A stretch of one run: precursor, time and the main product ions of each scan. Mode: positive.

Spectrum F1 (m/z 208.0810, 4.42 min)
{84.961, 45}
{152.063, 27}
{165.070, 42}
{166.077, 10}
{191.073, 15}
{192.080, 19}
{193.088, 100}
{194.095, 6}
{206.094, 7}

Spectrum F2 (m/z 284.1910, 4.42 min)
{83.086, 7}
{91.054, 6}
{93.067, 7}
{93.073, 14}
{107.088, 9}
{121.104, 9}
{131.084, 7}
{131.092, 7}
{138.128, 8}
{148.112, 14}
{166.123, 74}
{167.108, 6}
{184.131, 100}
{185.132, 6}
{202.149, 9}
{228.124, 34}
{229.123, 6}
{240.154, 5}

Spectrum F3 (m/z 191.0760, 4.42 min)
{91.055, 54}
{105.069, 61}
{115.052, 55}
{115.061, 68}
{117.070, 40}
{119.086, 30}
{121.065, 100}
{129.071, 28}
{130.076, 36}
{133.016, 73}
{134.102, 25}
{135.049, 24}
{135.087, 31}
{145.103, 58}
{151.049, 27}
{155.096, 31}
{158.077, 51}
{191.077, 52}

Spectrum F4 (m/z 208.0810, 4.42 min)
{84.959, 37}
{91.054, 4}
{105.074, 4}
{149.024, 5}
{152.065, 19}
{165.070, 40}
{165.082, 5}
{166.075, 7}
{180.087, 6}
{191.075, 9}
{191.085, 6}
{192.081, 15}
{192.096, 4}
{193.089, 100}
{194.097, 7}
{206.095, 10}

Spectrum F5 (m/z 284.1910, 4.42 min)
{79.053, 7}
{83.054, 8}
{91.055, 5}
{93.068, 4}
{104.070, 5}
{105.075, 5}
{121.101, 11}
{125.098, 5}
{138.129, 20}
{149.096, 5}
{166.124, 82}
{167.125, 10}
{167.132, 5}
{184.134, 100}
{185.144, 12}
{228.124, 55}
{229.131, 6}
{240.152, 6}

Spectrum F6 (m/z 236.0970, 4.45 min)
{94.066, 9}
{122.060, 10}
{123.069, 5}
{124.076, 4}
{132.080, 4}
{146.098, 8}
{147.102, 8}
{148.109, 4}
{150.056, 30}
{161.082, 5}
{164.068, 4}
{174.091, 7}
{175.100, 62}
{180.102, 10}
{190.123, 93}
{191.131, 4}
{208.133, 100}
{209.134, 4}

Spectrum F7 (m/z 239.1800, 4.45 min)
{75.056, 13}
{77.040, 5}
{83.086, 32}
{95.086, 7}
{100.115, 65}
{107.054, 5}
{112.112, 100}
{113.115, 8}
{125.057, 7}
{127.066, 6}
{135.084, 7}
{155.083, 6}
{157.110, 7}
{157.133, 52}
{162.031, 5}
{167.038, 9}
{175.112, 8}
{234.237, 6}

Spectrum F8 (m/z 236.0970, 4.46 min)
{122.061, 12}
{123.070, 5}
{124.078, 6}
{132.080, 5}
{147.106, 5}
{150.056, 30}
{150.096, 6}
{160.074, 8}
{161.082, 9}
{164.067, 5}
{174.089, 8}
{175.100, 74}
{176.105, 6}
{178.085, 5}
{180.104, 10}
{190.123, 89}
{191.125, 5}
{208.135, 100}

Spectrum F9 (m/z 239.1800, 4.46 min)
{83.087, 33}
{85.030, 10}
{100.115, 36}
{101.117, 9}
{111.079, 16}
{111.086, 10}
{112.113, 100}
{112.119, 28}
{116.111, 14}
{123.084, 15}
{135.077, 15}
{146.074, 12}
{151.114, 16}
{157.071, 12}
{157.135, 70}
{165.103, 11}
{196.092, 11}
{205.065, 9}

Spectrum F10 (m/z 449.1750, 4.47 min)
{114.098, 8}
{159.076, 8}
{163.078, 9}
{177.030, 7}
{189.127, 9}
{199.187, 11}
{249.096, 8}
{254.144, 7}
{256.178, 8}
{274.099, 10}
{276.190, 9}
{315.895, 9}
{332.186, 11}
{391.193, 100}
{391.207, 34}
{392.207, 16}
{405.220, 9}
{432.237, 14}

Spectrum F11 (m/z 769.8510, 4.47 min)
{136.072, 13}
{618.299, 14}
{668.807, 92}
{669.314, 51}
{669.810, 23}
{670.333, 13}
{673.802, 25}
{682.812, 100}
{682.842, 12}
{683.307, 65}
{683.812, 34}
{709.327, 17}
{718.350, 25}
{732.342, 29}
{732.842, 38}
{760.852, 20}
{761.343, 11}
{769.854, 23}

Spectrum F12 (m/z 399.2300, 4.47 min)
{81.076, 7}
{89.062, 17}
{117.069, 10}
{133.088, 9}
{135.047, 10}
{191.115, 9}
{205.105, 9}
{254.988, 7}
{284.151, 10}
{321.174, 8}
{323.047, 9}
{350.070, 10}
{350.083, 13}
{351.052, 100}
{354.158, 10}
{368.077, 28}
{368.091, 7}
{399.228, 8}

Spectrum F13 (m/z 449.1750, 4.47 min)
{133.110, 11}
{192.161, 13}
{246.128, 13}
{287.050, 12}
{293.115, 17}
{391.191, 100}
{391.210, 32}
{392.200, 11}
{392.219, 11}
{405.180, 13}
{410.704, 12}
{431.225, 17}
{431.265, 15}
{432.255, 11}

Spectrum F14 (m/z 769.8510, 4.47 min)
{572.818, 15}
{659.815, 27}
{660.310, 20}
{668.809, 95}
{669.309, 100}
{669.821, 23}
{670.328, 16}
{682.812, 93}
{683.309, 60}
{683.338, 36}
{683.813, 33}
{718.350, 41}
{723.834, 21}
{732.351, 20}
{732.838, 25}
{760.856, 24}
{761.849, 22}
{769.846, 34}

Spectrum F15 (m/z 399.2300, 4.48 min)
{116.107, 6}
{133.085, 11}
{145.100, 12}
{156.141, 8}
{174.148, 13}
{189.115, 6}
{191.108, 8}
{203.113, 6}
{216.860, 6}
{242.168, 6}
{333.056, 7}
{350.067, 12}
{350.082, 6}
{351.053, 100}
{352.055, 7}
{368.081, 35}
{382.260, 6}
{399.227, 12}

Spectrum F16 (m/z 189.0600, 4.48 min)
{91.057, 59}
{105.071, 50}
{115.056, 100}
{119.085, 66}
{127.055, 36}
{128.058, 66}
{128.066, 36}
{129.069, 26}
{131.048, 64}
{132.059, 44}
{133.063, 36}
{133.098, 31}
{145.065, 54}
{146.100, 32}
{147.118, 40}
{159.084, 26}
{171.081, 26}
{174.070, 42}

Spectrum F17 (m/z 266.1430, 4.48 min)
{84.045, 87}
{93.069, 6}
{95.089, 4}
{102.055, 34}
{107.085, 4}
{108.084, 6}
{131.082, 4}
{136.084, 4}
{138.054, 6}
{161.124, 5}
{162.129, 50}
{190.121, 5}
{190.131, 3}
{202.159, 13}
{220.169, 100}
{221.179, 7}
{248.164, 14}
{249.167, 4}

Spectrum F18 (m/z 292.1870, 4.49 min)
{105.076, 32}
{110.096, 25}
{112.114, 39}
{112.124, 16}
{118.065, 17}
{119.088, 48}
{134.105, 18}
{148.089, 25}
{175.110, 52}
{176.128, 17}
{190.112, 21}
{191.164, 30}
{191.179, 25}
{192.139, 25}
{210.150, 100}
{240.183, 17}
{274.187, 21}
{292.185, 18}

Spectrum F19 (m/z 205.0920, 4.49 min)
{91.054, 100}
{96.082, 27}
{103.051, 19}
{105.072, 99}
{109.057, 29}
{115.053, 33}
{119.087, 24}
{121.067, 29}
{123.064, 21}
{130.072, 20}
{131.049, 27}
{132.086, 25}
{133.069, 56}
{149.079, 21}
{159.090, 31}
{161.099, 34}
{164.063, 27}
{176.104, 19}

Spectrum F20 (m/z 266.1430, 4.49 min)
{84.044, 68}
{93.071, 6}
{102.056, 26}
{108.083, 5}
{109.068, 5}
{138.055, 5}
{160.113, 5}
{162.130, 38}
{163.134, 4}
{190.129, 5}
{202.160, 11}
{203.168, 6}
{220.170, 100}
{221.173, 11}
{248.162, 8}
{248.174, 7}

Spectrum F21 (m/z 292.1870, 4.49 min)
{105.069, 13}
{107.051, 11}
{112.114, 24}
{119.082, 13}
{123.125, 11}
{131.086, 34}
{147.085, 16}
{157.099, 14}
{164.107, 16}
{175.109, 30}
{175.117, 12}
{187.160, 12}
{191.167, 40}
{192.179, 22}
{210.118, 15}
{210.152, 100}
{211.153, 18}
{233.033, 14}

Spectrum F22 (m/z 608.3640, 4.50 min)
{89.060, 36}
{131.072, 5}
{133.087, 100}
{175.099, 5}
{177.113, 30}
{221.139, 5}
{221.148, 4}
{265.166, 5}
{591.359, 16}
{591.384, 4}
{592.370, 5}
{608.373, 57}

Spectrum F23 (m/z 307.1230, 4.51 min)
{93.071, 45}
{95.063, 32}
{96.049, 49}
{107.085, 38}
{119.084, 28}
{121.102, 33}
{125.072, 48}
{143.084, 48}
{148.114, 33}
{165.055, 35}
{168.103, 33}
{177.095, 30}
{203.134, 34}
{225.158, 100}
{264.164, 41}
{272.149, 46}
{289.142, 40}
{290.221, 30}

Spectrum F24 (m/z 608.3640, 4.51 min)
{87.045, 4}
{89.060, 27}
{90.067, 3}
{131.074, 4}
{133.087, 100}
{134.091, 5}
{177.112, 40}
{221.139, 9}
{265.162, 4}
{309.196, 3}
{591.361, 15}

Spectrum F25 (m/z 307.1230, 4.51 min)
{96.042, 24}
{105.071, 38}
{107.089, 36}
{108.081, 24}
{119.087, 32}
{121.101, 45}
{122.066, 31}
{127.140, 27}
{143.086, 30}
{145.103, 59}
{149.098, 39}
{163.120, 27}
{180.133, 27}
{191.109, 23}
{196.133, 100}
{225.155, 30}
{264.164, 26}
{290.214, 67}

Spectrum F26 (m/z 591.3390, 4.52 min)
{89.059, 44}
{89.066, 27}
{114.092, 3}
{133.087, 100}
{177.112, 28}
{221.145, 9}
{291.115, 4}
{302.141, 5}
{303.119, 4}
{308.136, 3}
{311.175, 7}
{311.189, 9}
{342.132, 3}
{391.187, 3}
{546.155, 3}
{573.295, 4}
{574.198, 3}
{591.347, 48}

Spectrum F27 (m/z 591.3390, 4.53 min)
{73.066, 4}
{87.045, 6}
{89.059, 86}
{131.069, 5}
{131.075, 5}
{133.083, 71}
{133.090, 100}
{134.094, 4}
{175.100, 7}
{177.114, 37}
{178.120, 7}
{281.713, 5}
{303.214, 5}
{311.177, 13}
{342.130, 5}
{380.241, 4}
{429.653, 8}
{438.492, 5}

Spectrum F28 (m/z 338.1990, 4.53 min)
{95.088, 11}
{123.081, 12}
{133.065, 12}
{135.115, 13}
{151.123, 11}
{165.090, 100}
{168.065, 14}
{173.110, 10}
{175.114, 11}
{177.128, 12}
{179.110, 23}
{192.139, 17}
{203.106, 11}
{220.131, 26}
{221.113, 11}
{238.142, 13}
{238.152, 18}
{239.135, 17}

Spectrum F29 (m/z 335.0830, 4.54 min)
{99.047, 23}
{114.091, 11}
{115.010, 18}
{120.082, 65}
{129.051, 20}
{133.099, 11}
{133.105, 14}
{143.084, 33}
{159.049, 9}
{171.068, 8}
{171.080, 10}
{173.050, 20}
{220.128, 29}
{220.140, 34}
{238.145, 100}
{238.157, 18}
{255.144, 9}
{277.069, 34}

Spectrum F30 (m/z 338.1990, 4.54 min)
{97.072, 10}
{105.069, 8}
{123.086, 14}
{135.119, 12}
{137.101, 8}
{147.082, 9}
{159.123, 7}
{161.096, 9}
{165.091, 100}
{166.092, 11}
{175.112, 16}
{177.127, 14}
{179.109, 13}
{203.109, 23}
{220.129, 20}
{221.119, 15}
{238.145, 30}
{320.225, 15}

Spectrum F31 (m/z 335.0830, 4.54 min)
{99.048, 25}
{107.090, 5}
{120.082, 67}
{121.099, 6}
{129.049, 8}
{129.056, 9}
{133.103, 18}
{143.082, 55}
{171.075, 24}
{171.083, 14}
{174.131, 17}
{177.040, 6}
{215.064, 5}
{220.133, 100}
{230.172, 6}
{238.145, 65}
{277.076, 6}
{278.069, 9}

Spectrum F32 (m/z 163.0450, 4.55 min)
{77.038, 12}
{77.044, 7}
{78.042, 3}
{79.054, 20}
{91.054, 100}
{92.052, 5}
{92.058, 6}
{93.073, 5}
{105.067, 14}
{105.075, 12}
{107.047, 4}
{107.083, 3}
{115.055, 54}
{116.056, 4}
{117.073, 10}
{136.022, 5}

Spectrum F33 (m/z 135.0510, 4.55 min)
{65.038, 8}
{77.037, 8}
{78.046, 4}
{79.051, 3}
{91.054, 100}
{102.051, 5}
{105.072, 14}
{115.055, 40}
{116.059, 4}
{119.049, 4}
{120.052, 4}

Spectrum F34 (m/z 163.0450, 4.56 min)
{51.027, 4}
{77.038, 11}
{79.053, 14}
{79.059, 5}
{80.065, 3}
{91.054, 100}
{91.062, 15}
{92.061, 8}
{103.047, 5}
{103.055, 5}
{105.072, 35}
{106.072, 4}
{107.083, 5}
{109.009, 3}
{115.055, 47}
{117.071, 5}
{120.057, 4}
{135.084, 9}

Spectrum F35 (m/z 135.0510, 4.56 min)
{65.038, 7}
{77.039, 26}
{79.054, 9}
{79.059, 4}
{91.054, 100}
{92.062, 8}
{103.054, 5}
{105.069, 11}
{107.090, 5}
{115.053, 32}
{115.060, 16}
{116.054, 5}
{117.072, 5}
{120.052, 3}

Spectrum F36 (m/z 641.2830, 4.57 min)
{97.035, 45}
{215.085, 50}
{290.049, 63}
{291.115, 50}
{322.152, 100}
{325.139, 49}
{332.180, 54}
{382.140, 88}
{415.285, 47}
{577.705, 46}
{606.329, 49}
{623.165, 54}
{623.336, 54}
{623.427, 63}
{624.277, 54}
{624.299, 51}
{624.317, 72}
{624.350, 84}

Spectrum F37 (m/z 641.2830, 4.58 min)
{227.153, 92}
{239.143, 43}
{249.206, 68}
{271.052, 82}
{350.146, 48}
{354.149, 44}
{396.364, 59}
{399.155, 77}
{455.202, 64}
{480.049, 58}
{489.782, 45}
{522.188, 50}
{552.845, 47}
{583.296, 70}
{595.361, 100}
{600.209, 58}
{616.256, 48}
{624.299, 52}

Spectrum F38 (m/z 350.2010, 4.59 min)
{84.044, 5}
{137.059, 10}
{137.067, 5}
{141.064, 4}
{155.073, 5}
{167.109, 8}
{175.078, 5}
{193.085, 26}
{195.102, 5}
{205.123, 3}
{206.154, 5}
{209.113, 5}
{233.116, 4}
{250.138, 3}
{251.125, 8}
{268.154, 100}
{269.156, 10}
{333.166, 4}

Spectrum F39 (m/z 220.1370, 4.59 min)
{79.061, 6}
{105.067, 5}
{106.065, 6}
{107.073, 5}
{108.086, 8}
{121.085, 4}
{121.095, 6}
{130.074, 4}
{132.087, 8}
{144.086, 6}
{146.093, 8}
{146.100, 10}
{146.108, 4}
{147.106, 46}
{148.111, 4}
{162.128, 100}
{163.130, 10}
{188.100, 5}

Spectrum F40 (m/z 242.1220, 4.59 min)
{71.053, 44}
{79.055, 27}
{80.048, 23}
{80.051, 53}
{91.056, 75}
{93.069, 28}
{95.044, 29}
{95.050, 69}
{105.070, 100}
{107.087, 40}
{115.055, 25}
{121.065, 34}
{121.108, 34}
{130.077, 21}
{143.083, 26}
{144.090, 23}
{145.107, 22}
{158.079, 23}

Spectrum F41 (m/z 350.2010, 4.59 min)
{84.045, 7}
{107.085, 4}
{111.084, 3}
{137.059, 17}
{137.067, 5}
{141.056, 23}
{167.104, 4}
{177.097, 4}
{191.110, 5}
{193.084, 22}
{193.096, 5}
{195.101, 5}
{209.117, 7}
{232.135, 5}
{251.128, 9}
{268.155, 100}
{269.157, 8}
{333.168, 6}

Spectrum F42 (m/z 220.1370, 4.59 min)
{91.053, 12}
{105.068, 10}
{107.072, 17}
{119.083, 22}
{123.056, 9}
{123.072, 10}
{132.073, 9}
{133.102, 17}
{135.082, 14}
{138.093, 11}
{146.095, 11}
{147.107, 51}
{149.099, 11}
{162.129, 100}
{163.131, 14}
{174.090, 13}
{175.130, 15}
{191.092, 10}

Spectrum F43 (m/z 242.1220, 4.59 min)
{77.040, 18}
{80.051, 35}
{91.053, 49}
{91.060, 13}
{93.070, 17}
{95.049, 74}
{105.072, 100}
{107.083, 24}
{107.089, 22}
{115.056, 18}
{117.070, 31}
{121.064, 25}
{129.069, 17}
{130.077, 19}
{145.104, 46}
{146.102, 13}
{148.088, 14}
{163.112, 15}

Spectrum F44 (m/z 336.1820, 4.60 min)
{91.051, 14}
{93.070, 59}
{111.084, 16}
{121.101, 43}
{126.057, 59}
{129.073, 16}
{131.084, 81}
{149.096, 82}
{154.050, 14}
{154.087, 100}
{154.096, 20}
{172.064, 21}
{172.099, 63}
{193.082, 24}
{245.121, 20}
{277.100, 29}
{318.169, 15}
{336.181, 28}

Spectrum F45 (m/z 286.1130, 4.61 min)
{77.038, 15}
{79.057, 18}
{91.055, 27}
{93.071, 62}
{95.051, 100}
{105.071, 98}
{107.085, 17}
{117.070, 29}
{119.085, 14}
{121.102, 13}
{121.107, 17}
{124.037, 46}
{129.070, 17}
{130.078, 47}
{131.091, 23}
{145.099, 46}
{145.106, 41}
{163.116, 22}

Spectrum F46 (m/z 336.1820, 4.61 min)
{91.054, 22}
{93.070, 26}
{121.102, 39}
{126.053, 12}
{131.086, 84}
{131.092, 23}
{149.098, 80}
{154.045, 15}
{154.087, 100}
{164.108, 12}
{172.061, 23}
{172.097, 69}
{173.116, 14}
{193.074, 16}
{193.083, 39}
{249.147, 28}
{277.107, 24}
{319.155, 16}

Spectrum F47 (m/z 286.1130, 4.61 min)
{91.054, 39}
{93.072, 43}
{95.050, 99}
{105.070, 74}
{107.086, 45}
{115.055, 18}
{117.069, 28}
{121.068, 45}
{121.098, 17}
{124.039, 49}
{124.047, 19}
{128.064, 22}
{130.078, 48}
{135.083, 16}
{143.088, 33}
{145.103, 100}
{157.099, 16}
{163.114, 21}

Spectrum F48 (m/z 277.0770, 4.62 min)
{93.034, 3}
{95.049, 3}
{107.048, 5}
{121.029, 100}
{122.032, 5}
{123.046, 12}
{135.080, 6}
{161.096, 12}
{171.080, 16}
{185.097, 4}
{189.090, 16}
{189.098, 6}
{217.082, 4}

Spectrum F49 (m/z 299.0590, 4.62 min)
{113.081, 18}
{114.088, 45}
{114.093, 100}
{114.100, 37}
{121.026, 16}
{121.032, 14}
{125.096, 9}
{147.127, 11}
{148.124, 26}
{151.079, 12}
{180.100, 9}
{181.155, 16}
{182.159, 10}
{196.125, 9}
{213.198, 9}
{225.157, 14}
{239.138, 9}
{243.040, 9}

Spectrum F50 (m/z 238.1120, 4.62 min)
{93.072, 6}
{97.066, 36}
{106.064, 6}
{119.089, 5}
{120.080, 10}
{123.069, 21}
{124.074, 7}
{124.082, 14}
{133.113, 8}
{136.075, 8}
{137.083, 36}
{156.075, 7}
{156.082, 13}
{160.111, 6}
{164.107, 100}
{165.108, 8}
{178.120, 14}
{179.137, 8}

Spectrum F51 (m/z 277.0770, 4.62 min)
{93.033, 4}
{95.046, 4}
{107.053, 4}
{121.028, 100}
{122.033, 7}
{123.042, 7}
{123.050, 4}
{135.078, 4}
{135.090, 4}
{161.097, 11}
{171.080, 19}
{171.089, 6}
{172.089, 5}
{173.094, 3}
{189.091, 26}
{213.093, 3}
{217.090, 6}

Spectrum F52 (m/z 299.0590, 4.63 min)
{79.055, 8}
{91.054, 9}
{100.112, 14}
{113.070, 8}
{114.091, 100}
{119.082, 9}
{134.109, 12}
{148.120, 10}
{159.115, 10}
{162.130, 8}
{167.116, 10}
{175.114, 12}
{182.152, 11}
{194.166, 8}
{196.168, 8}
{199.177, 11}
{218.137, 10}
{258.163, 11}

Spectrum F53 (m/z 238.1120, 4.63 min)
{91.055, 7}
{93.070, 6}
{97.067, 18}
{123.066, 21}
{136.081, 8}
{137.085, 31}
{137.094, 9}
{137.102, 8}
{149.099, 7}
{150.087, 10}
{151.087, 9}
{156.081, 21}
{157.074, 11}
{164.105, 100}
{164.114, 69}
{178.125, 21}
{179.129, 11}
{202.126, 7}

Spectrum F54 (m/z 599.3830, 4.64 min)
{114.090, 21}
{228.158, 38}
{242.137, 8}
{337.213, 11}
{341.242, 43}
{342.248, 9}
{355.223, 21}
{355.239, 15}
{358.266, 18}
{358.284, 15}
{454.327, 57}
{455.335, 11}
{468.302, 18}
{468.318, 12}
{563.402, 10}
{581.393, 100}
{582.377, 9}
{582.403, 12}

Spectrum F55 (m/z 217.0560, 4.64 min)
{105.071, 29}
{107.048, 22}
{127.054, 36}
{128.062, 67}
{133.063, 29}
{133.105, 22}
{143.086, 21}
{145.066, 18}
{146.074, 30}
{147.078, 25}
{152.066, 21}
{153.071, 26}
{157.065, 32}
{161.059, 32}
{161.097, 90}
{171.079, 100}
{171.091, 25}
{189.091, 21}

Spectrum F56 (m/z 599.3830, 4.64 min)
{114.089, 17}
{210.152, 19}
{228.161, 55}
{245.187, 10}
{337.219, 14}
{340.260, 27}
{341.244, 33}
{355.228, 20}
{358.270, 43}
{448.692, 11}
{450.296, 10}
{454.313, 15}
{454.329, 37}
{455.335, 17}
{468.307, 44}
{581.388, 100}
{582.379, 11}
{582.398, 34}

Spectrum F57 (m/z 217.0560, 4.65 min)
{105.068, 24}
{107.052, 24}
{127.055, 29}
{128.063, 73}
{131.048, 14}
{133.066, 22}
{143.088, 16}
{145.065, 18}
{146.074, 25}
{147.079, 17}
{152.061, 16}
{153.068, 16}
{160.052, 24}
{161.060, 22}
{161.097, 62}
{171.081, 100}
{174.067, 17}
{189.093, 19}

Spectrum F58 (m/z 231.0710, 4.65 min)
{115.056, 21}
{128.066, 26}
{129.070, 34}
{144.057, 21}
{145.064, 20}
{145.070, 19}
{152.062, 22}
{157.064, 75}
{158.072, 66}
{159.077, 26}
{161.094, 38}
{170.072, 38}
{171.081, 95}
{172.088, 100}
{173.097, 70}
{174.067, 28}
{185.097, 66}
{189.092, 86}

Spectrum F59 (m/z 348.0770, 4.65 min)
{83.055, 8}
{105.071, 13}
{111.044, 8}
{114.092, 15}
{119.092, 11}
{120.078, 8}
{133.066, 23}
{147.087, 9}
{150.091, 9}
{151.078, 8}
{156.027, 100}
{161.060, 19}
{202.094, 11}
{233.083, 16}
{248.178, 8}
{249.161, 10}
{291.124, 54}
{325.311, 8}

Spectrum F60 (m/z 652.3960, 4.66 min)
{87.047, 4}
{89.060, 34}
{131.070, 6}
{133.085, 100}
{134.096, 3}
{175.101, 4}
{177.112, 44}
{178.118, 4}
{219.126, 3}
{221.140, 10}
{265.167, 8}
{309.185, 3}
{397.239, 5}
{635.383, 26}
{635.414, 8}
{636.382, 9}
{652.406, 8}

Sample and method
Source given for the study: cover crops
Study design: Root exudates of about 19 cover crop species were profiled by untapped LC-MS/MS in data-dependent acquisition mode. Each species has about three replicates, alongside pooled QC and blank samples. The design supports comparing exudate profiles between species.
Preparation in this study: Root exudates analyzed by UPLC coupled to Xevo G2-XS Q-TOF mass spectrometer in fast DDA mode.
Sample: material: root exudate
Dataset: CoverCrop RootExudates LCMS/MS DDA
Keywords: cover crops
Accession: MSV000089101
